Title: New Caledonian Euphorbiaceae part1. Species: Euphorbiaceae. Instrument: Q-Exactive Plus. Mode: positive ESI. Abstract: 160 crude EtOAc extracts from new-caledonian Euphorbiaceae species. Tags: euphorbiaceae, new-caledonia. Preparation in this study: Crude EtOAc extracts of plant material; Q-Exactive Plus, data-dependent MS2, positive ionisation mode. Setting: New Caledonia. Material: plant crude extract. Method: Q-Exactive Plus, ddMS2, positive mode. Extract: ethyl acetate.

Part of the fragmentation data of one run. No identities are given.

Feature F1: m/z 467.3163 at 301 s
mz_array = [63.9530,95.0858,107.0857,119.0857,121.1011,133.1010,145.1012,159.1166,161.1323,173.1325,187.1483,199.1479,217.1585,421.3098]
intensity_array = [60,59,65,92,71,69,90,100,69,61,86,66,87,63]

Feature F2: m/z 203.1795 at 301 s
mz_array = [69.0705,81.0703,93.0703,95.0859,105.0701,107.0858,109.1014,119.0856,121.1011,133.1011,147.1167,161.1323,175.1481,203.1794]
intensity_array = [10,25,15,53,42,29,43,36,19,36,67,26,10,100]

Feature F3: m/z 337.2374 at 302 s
mz_array = [67.0549,81.0703,83.0860,93.0703,95.0858,107.0858,109.1014,111.0807,121.1014,133.1012,147.1171,149.1324,165.1273,277.2160]
intensity_array = [66,100,51,70,61,47,49,93,51,59,72,45,63,94]

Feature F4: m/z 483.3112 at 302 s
mz_array = [81.0704,95.0859,105.0702,107.0855,109.1016,119.0857,121.1013,133.1013,145.1012,147.1176,159.1168,173.1322,325.2152,483.3050]
intensity_array = [100,27,33,48,31,39,34,45,35,36,28,38,42,35]

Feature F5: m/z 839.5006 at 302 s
mz_array = [408.2589,472.2915,518.2952,519.2971,573.3387,601.3325,627.3860,632.3751,633.3784,645.3939,712.4369,811.5035,812.5055,839.5002]
intensity_array = [2,4,44,5,10,10,6,20,3,10,9,24,6,100]

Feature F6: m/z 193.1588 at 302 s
mz_array = [81.0704,93.0703,95.0860,105.0702,107.0859,109.1016,111.0807,119.0857,123.0807,133.1012,135.1168,137.0961,175.1482,193.1586]
intensity_array = [14,19,14,12,29,8,21,25,11,40,100,18,58,59]

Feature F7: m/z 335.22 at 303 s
mz_array = [67.0549,79.0547,81.0704,91.0546,93.0703,95.0861,105.0701,107.0495,107.0860,119.0858,121.1013,131.0856,133.1011,335.2200]
intensity_array = [48,41,53,50,81,38,50,38,41,53,39,35,46,100]

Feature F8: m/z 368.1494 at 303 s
mz_array = [228.0655,239.0578,254.0446,284.0553,285.0617,299.0787,300.0865,301.0904,336.1232]
intensity_array = [7,1,1,100,20,11,26,1,1]

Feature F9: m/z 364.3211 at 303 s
mz_array = [57.0705,70.0657,86.0604,88.0761,91.0546,92.0579,102.0916,118.0865,242.2475,254.2480,256.2631,257.2669,272.2580,364.3206]
intensity_array = [3,2,2,8,100,2,5,5,15,3,51,3,33,28]

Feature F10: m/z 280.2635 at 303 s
mz_array = [55.0549,56.0501,67.0549,69.0705,79.0547,81.0704,83.0860,93.0703,95.0859,97.1016,109.1015,121.1013,250.2526,280.2632]
intensity_array = [29,23,69,46,32,85,43,33,83,20,38,20,23,100]

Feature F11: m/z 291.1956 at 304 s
mz_array = [67.0548,79.0546,81.0704,93.0702,97.1016,107.0495,107.0857,117.0701,119.0857,131.0858,135.0806,145.1012,147.0802,291.1939]
intensity_array = [52,49,71,44,44,44,52,39,100,50,47,54,87,94]

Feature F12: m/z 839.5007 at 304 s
mz_array = [518.2949,519.2983,573.3366,574.3441,601.3304,602.3318,632.3759,633.3745,645.3900,712.4296,713.4438,811.4985,812.5152,839.5001]
intensity_array = [64,24,16,6,21,7,31,16,6,7,5,20,24,100]

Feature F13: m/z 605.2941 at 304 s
mz_array = [65.8991,211.0579,212.7646,311.1093,317.1718,318.1756,348.0059,390.4638,473.2860,545.3484,558.2061,605.2924]
intensity_array = [8,6,4,87,100,5,4,3,5,4,4,80]

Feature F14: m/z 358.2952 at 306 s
mz_array = [56.0502,60.0451,67.0548,69.0705,74.0606,80.0499,81.0703,83.0860,94.0655,95.0859,102.0553,109.1014,262.2526,280.2632]
intensity_array = [6,100,10,7,9,7,13,6,6,15,25,7,12,11]

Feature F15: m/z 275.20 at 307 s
mz_array = [67.0548,81.0704,91.0546,93.0702,95.0858,105.0701,107.0859,119.0856,131.0855,133.1011,145.1010,147.1168,159.1166,275.2004]
intensity_array = [32,35,44,38,33,72,28,62,38,77,35,79,30,100]

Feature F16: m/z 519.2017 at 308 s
mz_array = [137.0597,145.0282,161.0596,177.0545,263.0706,277.0847,291.1013,295.0978,297.1125,309.1122,322.0825,337.1069,351.1216,353.1378]
intensity_array = [16,36,4,100,4,4,3,7,5,8,4,13,4,3]

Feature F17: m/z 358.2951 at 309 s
mz_array = [56.0502,60.0451,67.0548,69.0705,74.0607,81.0704,83.0860,93.0704,94.0656,95.0860,102.0554,109.1017,262.2533,280.2638]
intensity_array = [5,100,8,8,8,13,7,5,6,14,20,7,11,13]

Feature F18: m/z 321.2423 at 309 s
mz_array = [63.9462,67.0549,69.0706,79.0547,81.0704,93.0703,95.0859,107.0857,109.1014,121.1014,133.1016,135.1170,159.1170,261.2218]
intensity_array = [43,73,39,40,100,66,99,63,42,64,35,41,36,44]

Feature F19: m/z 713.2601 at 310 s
mz_array = [117.0336,137.0597,145.0284,146.0315,151.0389,161.0596,163.0750,177.0546,178.0579,205.0492,283.0972,297.1119,311.0912,325.1434]
intensity_array = [6,3,47,6,6,4,2,100,11,4,4,6,9,4]

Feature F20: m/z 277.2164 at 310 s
mz_array = [67.0548,69.0704,79.0547,81.0703,93.0702,95.0859,107.0857,109.1014,111.0807,121.1013,133.1012,135.1167,149.1322,277.2161]
intensity_array = [41,27,46,56,100,48,62,28,27,55,28,56,31,31]

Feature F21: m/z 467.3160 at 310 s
mz_array = [95.0857,107.0858,109.1013,121.1013,133.1011,135.1168,147.1165,159.1167,173.1323,175.1480,177.1636,189.1635,201.1636,421.3091]
intensity_array = [56,47,51,71,68,37,33,52,54,64,100,37,51,35]

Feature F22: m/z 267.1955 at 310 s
mz_array = [67.0548,69.0703,71.0861,81.0703,83.0859,91.0545,93.0701,95.0857,99.0807,109.1010,133.1012,135.0802,149.0959,151.1116]
intensity_array = [8,6,100,12,6,7,6,7,42,5,10,6,13,19]

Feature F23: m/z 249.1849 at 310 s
mz_array = [71.0861,81.0703,93.0702,95.0857,99.0808,105.0702,119.0856,122.0966,133.1013,137.0961,149.0964,151.1117,167.1065,249.1846]
intensity_array = [100,9,9,9,64,26,7,6,11,11,8,30,9,13]

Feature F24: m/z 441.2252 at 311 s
mz_array = [81.0705,95.0859,107.0858,109.1013,119.0856,121.1011,123.1168,133.1011,135.1169,137.1324,147.1162,381.2038,382.2082,441.2243]
intensity_array = [14,19,8,11,8,7,11,7,7,12,8,100,12,37]

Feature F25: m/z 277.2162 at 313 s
mz_array = [67.0549,69.0705,79.0548,81.0704,93.0703,95.0859,107.0858,121.1014,133.1013,135.1168,137.0597,147.1168,149.1325,277.2165]
intensity_array = [34,23,41,49,79,35,50,59,19,47,100,18,23,23]

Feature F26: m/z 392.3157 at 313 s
mz_array = [57.0341,57.0705,67.0549,69.0706,71.0861,81.0703,83.0859,94.0655,95.0687,95.0857,109.1016,149.0233,150.0267,392.3158]
intensity_array = [3,4,3,3,3,5,2,100,2,5,2,19,3,39]

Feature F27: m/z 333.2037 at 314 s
mz_array = [74.0608,81.0705,92.0948,93.0707,95.0861,109.1014,121.1011,133.1015,135.1170,147.1175,275.1098,287.1641,315.1617,333.2040]
intensity_array = [4,3,3,4,10,5,5,4,3,5,4,4,6,100]

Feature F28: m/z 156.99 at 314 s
mz_array = [72.9377,74.9381,78.9977,92.9485,97.0080,106.9922,110.0714,113.9641,115.9643,116.9726,125.0026,133.9747,142.0780,156.9905]
intensity_array = [2,31,2,10,5,14,2,2,100,3,16,20,2,2]

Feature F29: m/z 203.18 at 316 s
mz_array = [81.0703,93.0702,95.0858,105.0701,107.0857,109.1013,119.0856,121.1014,123.1168,133.1012,147.1167,161.1323,175.1479,203.1794]
intensity_array = [28,17,65,39,39,53,62,21,14,47,72,30,20,100]

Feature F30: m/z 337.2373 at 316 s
mz_array = [67.0548,69.0704,81.0703,93.0702,95.0859,107.0857,109.1012,121.1013,123.1168,139.1116,157.1219,193.1220,277.2159,295.2264]
intensity_array = [57,40,100,31,41,25,28,39,32,63,25,38,59,27]

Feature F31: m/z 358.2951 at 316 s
mz_array = [60.0450,67.0548,69.0704,74.0605,81.0703,83.0860,93.0703,95.0859,102.0554,109.1014,119.0857,121.1012,262.2531,280.2630]
intensity_array = [100,9,7,6,14,6,6,11,8,6,7,6,6,16]

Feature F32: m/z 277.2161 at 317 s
mz_array = [67.0548,69.0704,79.0547,81.0703,93.0702,95.0858,107.0857,109.1013,121.1012,133.1012,135.1167,147.1167,149.1323,277.2155]
intensity_array = [29,21,58,39,100,32,63,16,71,15,61,14,25,17]

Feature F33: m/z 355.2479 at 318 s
mz_array = [67.0548,69.0705,79.0547,81.0704,93.0703,95.0859,107.0858,109.1014,121.1012,123.1170,135.1171,137.0961,139.1116,277.2156]
intensity_array = [90,38,32,100,51,80,43,54,66,36,35,65,51,40]

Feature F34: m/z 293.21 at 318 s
mz_array = [57.0706,67.0549,69.0705,79.0546,81.0704,85.0652,95.0496,95.0859,105.0702,107.0858,137.0961,151.1119,163.1115,293.2108]
intensity_array = [11,8,8,8,14,8,15,12,9,8,57,13,9,100]

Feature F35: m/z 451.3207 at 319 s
mz_array = [95.0859,107.0858,109.1014,119.0858,121.1014,145.1011,152.1071,159.1169,173.1323,185.1325,187.1481,201.1636,405.3156,451.3216]
intensity_array = [61,72,61,100,43,65,42,46,61,47,69,67,77,48]

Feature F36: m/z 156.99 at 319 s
mz_array = [72.9377,74.9380,78.9976,92.9485,97.0079,106.9922,110.0715,113.9640,114.9654,115.9642,116.9727,125.0026,133.9746,142.0776]
intensity_array = [2,32,2,10,6,12,3,1,2,100,3,16,22,3]

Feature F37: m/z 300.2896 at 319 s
mz_array = [56.0500,57.0706,58.0658,69.0704,71.0861,81.0703,85.1016,95.0860,104.0709,145.1012,147.1173,252.2682,282.2793,300.2895]
intensity_array = [1,16,41,1,12,3,7,3,68,1,1,1,5,100]

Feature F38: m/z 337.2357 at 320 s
mz_array = [67.0547,69.0703,79.0546,81.0703,93.0703,95.0858,97.1015,107.0856,109.1012,119.0857,121.1011,123.1168,137.0959,337.2344]
intensity_array = [79,25,29,100,46,59,25,49,36,27,37,35,23,68]

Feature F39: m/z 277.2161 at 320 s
mz_array = [67.0548,69.0705,79.0547,81.0704,91.0546,93.0703,95.0859,107.0858,109.1015,119.0857,121.1013,133.1012,135.1168,149.1323]
intensity_array = [29,19,60,35,14,100,31,66,18,15,62,16,67,22]

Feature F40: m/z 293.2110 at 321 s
mz_array = [67.0548,71.0861,81.0703,93.0702,95.0495,95.0858,99.0807,107.0858,109.1014,149.0961,151.1116,163.1117,177.1273,293.2109]
intensity_array = [14,15,17,11,30,19,9,9,9,9,100,10,11,21]

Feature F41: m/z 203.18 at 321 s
mz_array = [81.0703,91.0545,93.0702,95.0858,105.0701,107.0857,109.1014,119.0856,121.1013,133.1011,147.1167,161.1324,175.1479,203.1793]
intensity_array = [22,10,20,52,25,32,39,29,24,30,44,22,10,100]

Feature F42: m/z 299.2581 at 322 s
mz_array = [55.0549,57.0705,67.0549,69.0705,71.0861,81.0704,83.0861,95.0859,97.1016,107.0859,109.1015,119.0860,123.1170,133.1017]
intensity_array = [34,79,45,62,88,100,28,96,36,43,57,28,31,34]

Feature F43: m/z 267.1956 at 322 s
mz_array = [67.0549,69.0705,79.0547,81.0702,91.0546,93.0701,95.0860,105.0701,107.0860,109.1016,119.0857,133.1012,147.1166,203.1794]
intensity_array = [28,46,28,32,40,28,26,22,21,18,100,88,32,42]

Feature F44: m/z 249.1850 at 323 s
mz_array = [69.0706,81.0704,91.0547,93.0704,95.0858,105.0701,119.0857,121.1014,133.1012,137.0961,147.0805,147.1169,165.0909,203.1794]
intensity_array = [20,27,31,19,16,23,100,16,72,19,14,34,27,94]

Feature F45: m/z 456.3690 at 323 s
mz_array = [60.0450,67.0548,69.0705,81.0703,83.0859,95.0859,107.0860,109.1014,119.0855,121.1013,184.1332,202.1436,280.2633,298.2738]
intensity_array = [100,8,9,14,7,18,9,11,7,9,19,40,20,11]

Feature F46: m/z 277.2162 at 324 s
mz_array = [55.0550,67.0549,69.0705,79.0547,81.0704,93.0703,95.0860,107.0858,109.1014,121.1014,133.1013,135.1169,149.1325,277.2162]
intensity_array = [17,28,19,54,36,100,35,59,19,61,16,63,27,15]

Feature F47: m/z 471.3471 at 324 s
mz_array = [81.0704,95.0859,107.0858,109.1014,119.0855,121.1014,133.1011,135.1168,175.1479,187.1482,189.1636,201.1637,215.1797,229.1949]
intensity_array = [33,62,52,52,60,55,47,35,48,78,92,54,100,68]

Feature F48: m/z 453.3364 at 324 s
mz_array = [95.0859,107.0858,109.1015,119.0857,121.1014,133.1013,135.1167,159.1169,163.1480,175.1479,187.1482,189.1636,201.1635,407.3312]
intensity_array = [80,59,66,74,78,52,56,49,47,53,100,64,59,57]

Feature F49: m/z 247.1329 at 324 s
mz_array = [63.9738,67.0549,121.0649,147.0439,147.0803,159.0803,165.0546,187.0753,191.0701,193.1012,201.1273,211.1116,229.1221,247.1324]
intensity_array = [9,9,13,10,8,16,100,11,15,8,13,34,17,13]

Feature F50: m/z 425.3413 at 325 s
mz_array = [81.0703,95.0858,107.0857,109.1013,119.0856,121.1013,133.1011,135.1167,149.1323,163.1480,175.1479,187.1479,189.1637,229.1948]
intensity_array = [60,96,57,54,46,79,50,47,47,53,56,100,69,58]

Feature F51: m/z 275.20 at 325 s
mz_array = [69.0704,81.0703,91.0545,93.0703,95.0859,105.0701,119.0856,131.0856,133.1012,145.1011,147.1167,159.1165,229.1949,275.2002]
intensity_array = [26,34,44,26,26,61,71,30,100,34,67,28,94,99]

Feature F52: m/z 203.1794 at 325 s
mz_array = [63.9960,81.0704,93.0703,95.0859,105.0702,107.0858,109.1014,119.0857,121.1014,133.1012,143.0856,147.1168,161.1322,203.1795]
intensity_array = [16,21,21,46,36,36,40,31,22,30,18,56,23,100]

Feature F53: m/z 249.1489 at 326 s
mz_array = [79.0548,81.0704,95.0860,107.0859,109.0651,111.0444,119.0858,125.0599,135.0806,137.0598,138.0631,151.0754,161.0963,185.1325]
intensity_array = [7,12,3,15,8,9,3,4,4,100,4,4,3,4]

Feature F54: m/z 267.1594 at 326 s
mz_array = [69.0707,79.0549,81.0706,91.0549,93.0707,107.0862,111.0447,119.0861,133.1016,137.0601,147.1172,175.1486,185.1329,203.1796]
intensity_array = [10,6,9,6,6,15,9,11,11,100,6,6,7,6]

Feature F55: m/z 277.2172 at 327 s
mz_array = [67.0550,79.0550,81.0706,93.0706,95.0862,105.0705,107.0862,109.1018,119.0860,121.1018,133.1018,135.1172,149.1330,277.2175]
intensity_array = [29,53,45,100,31,20,63,20,18,65,20,65,30,20]

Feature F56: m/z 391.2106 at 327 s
mz_array = [71.0863,107.0861,111.0446,137.0601,138.0634,149.0238,150.0275,185.1330,203.1435,249.1486,251.1261,289.1418,290.1452,307.1524]
intensity_array = [3,3,3,20,2,21,3,2,3,3,7,100,29,7]

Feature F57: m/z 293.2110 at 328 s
mz_array = [67.0550,69.0706,81.0705,93.0705,95.0497,95.0862,107.0861,109.1017,111.0446,133.1015,137.0964,149.0963,219.1747,293.2114]
intensity_array = [84,57,96,74,53,100,76,63,95,56,69,54,89,77]

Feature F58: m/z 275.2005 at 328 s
mz_array = [67.0550,81.0706,91.0549,93.0705,95.0862,105.0705,107.0861,119.0860,131.0858,133.1016,145.1016,147.1172,219.1749,275.2011]
intensity_array = [30,48,51,37,42,83,31,91,30,100,37,67,42,100]

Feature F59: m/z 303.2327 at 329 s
mz_array = [69.0342,95.0861,107.0860,109.1016,119.0859,121.1016,123.1172,133.1014,137.0963,151.1119,199.1485,207.1746,217.1592,235.1696]
intensity_array = [22,21,24,25,18,29,31,26,28,46,17,100,21,27]

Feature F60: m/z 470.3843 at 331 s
mz_array = [60.0451,67.0547,69.0704,74.0606,81.0703,83.0860,93.0703,95.0859,109.1013,121.1015,198.1488,216.1593,280.2634,298.2740]
intensity_array = [100,8,6,7,12,7,6,13,8,6,24,50,19,11]
